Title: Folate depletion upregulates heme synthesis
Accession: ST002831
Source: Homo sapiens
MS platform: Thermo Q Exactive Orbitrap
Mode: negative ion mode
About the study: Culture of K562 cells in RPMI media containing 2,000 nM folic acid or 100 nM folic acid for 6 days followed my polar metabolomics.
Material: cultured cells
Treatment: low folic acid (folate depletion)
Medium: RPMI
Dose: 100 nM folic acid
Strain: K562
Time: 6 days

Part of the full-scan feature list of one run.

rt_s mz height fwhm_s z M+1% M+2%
148 246.061 1.6e5 31 - - -
148 195.041 1.3e5 17 - - -
148 361.041 1.2e5 9 - - -
148 348.065 1.2e5 16 - - -
148 165.019 1.1e5 13 - - -
148 215.056 1.1e5 13 - - -
148 179.046 8.9e4 15 - - -
148 235.036 8.3e4 6 - - -
148 280.082 8.2e4 6 - - -
148 263.030 8.1e4 6 - - -
148 270.025 8.1e4 11 - - -
150 123.020 3.5e5 17 - - -
150 180.030 2.7e5 24 - - -
150 281.041 2.5e5 12 - - -
150 166.038 2.3e5 13 - - -
150 259.009 2.1e5 11 - - -
150 390.068 2.0e5 13 1 24 -
150 199.036 1.6e5 9 - - -
150 164.035 1.4e5 26 - - -
150 849.609 1.1e5 15 - - -
150 313.020 9.3e4 15 - - -
150 88.004 9.1e4 17 - - -
150 155.046 8.7e4 15 - - -
151 251.031 1.8e5 15 - - -
152 239.020 7.1e5 12 1 11 -
152 318.083 2.9e5 16 1 5 -
152 231.014 2.8e5 14 - - -
152 149.001 1.7e5 9 - - -
152 381.068 1.3e5 12 - - -
152 169.098 1.3e5 9 - - -
152 116.959 1.3e5 19 - - -
152 139.003 1.2e5 11 - - -
152 282.025 1.2e5 10 - - -
152 170.009 9.4e4 11 - - -
152 122.967 8.4e4 17 - - -
152 252.015 8.3e4 13 - - -
152 181.062 8.1e4 9 - - -
153 244.082 3.6e5 19 - - -
153 231.051 3.4e5 19 - - -
154 330.046 4.6e5 18 - - -
154 247.045 4.2e5 14 - - -
154 311.041 3.9e5 15 - - -
154 323.062 3.6e5 23 - - -
154 362.073 2.4e5 29 - - -
154 113.024 1.9e5 45 - - -
154 275.056 1.8e5 12 - - -
154 543.059 1.7e5 13 - - -
154 146.022 1.5e5 13 - - -
154 299.088 1.3e5 20 - - -
154 394.099 8.2e4 6 - - -
154 315.072 7.8e4 6 - - -
157 364.088 6.7e5 21 1 13 -
157 406.099 5.4e5 21 - - -
157 152.983 5.0e5 13 - - -
157 91.022 4.9e5 15 - - -
157 371.060 3.1e5 16 - - -
157 245.006 2.3e5 10 - - -
157 245.058 1.7e5 6 - - -
157 87.009 1.5e5 32 - - -
157 237.001 1.4e5 9 - - -
157 273.073 1.4e5 21 - - -
157 109.029 1.2e5 9 - - -
157 130.023 1.1e5 9 - - -
157 173.045 9.8e4 19 - - -
157 196.998 9.6e4 15 - - -
157 722.515 8.8e4 9 - - -
157 453.088 8.7e4 6 - - -
157 542.095 8.4e4 11 - - -
158 329.062 1.1e5 26 - - -
159 383.062 3.8e5 15 - - -
159 154.998 3.1e5 17 - - -
159 130.998 2.7e5 24 - - -
159 227.031 2.5e5 19 - - -
159 73.029 2.5e5 19 - - -
159 101.021 2.0e5 11 - - -
159 280.046 2.0e5 10 - - -
159 239.067 2.0e5 20 - - -
159 136.004 1.8e5 17 - - -
159 126.033 1.3e5 9 - - -
159 248.973 1.2e5 13 - - -
159 236.105 8.0e4 28 - - -
160 339.083 3.3e5 31 - - -
160 529.063 2.2e5 11 - - -
161 261.061 6.5e5 25 - - -
161 345.046 6.0e5 14 1 14 -
161 332.062 5.5e5 17 - - -
161 226.072 5.1e5 19 - - -
161 263.041 4.9e5 14 - - -
161 141.030 4.9e5 15 - - -
161 499.053 4.8e5 9 1 22 -
161 357.046 4.3e5 12 - - -
161 175.025 3.9e5 21 - - -
161 186.017 3.2e5 15 - - -
161 491.067 3.1e5 9 1 25 -
161 112.040 3.0e5 13 - - -
161 74.025 2.8e5 21 - - -
161 271.057 2.4e5 22 - - -
161 125.012 1.9e5 17 - - -
161 269.078 1.8e5 7 - - -
161 459.058 1.7e5 13 1 15 -
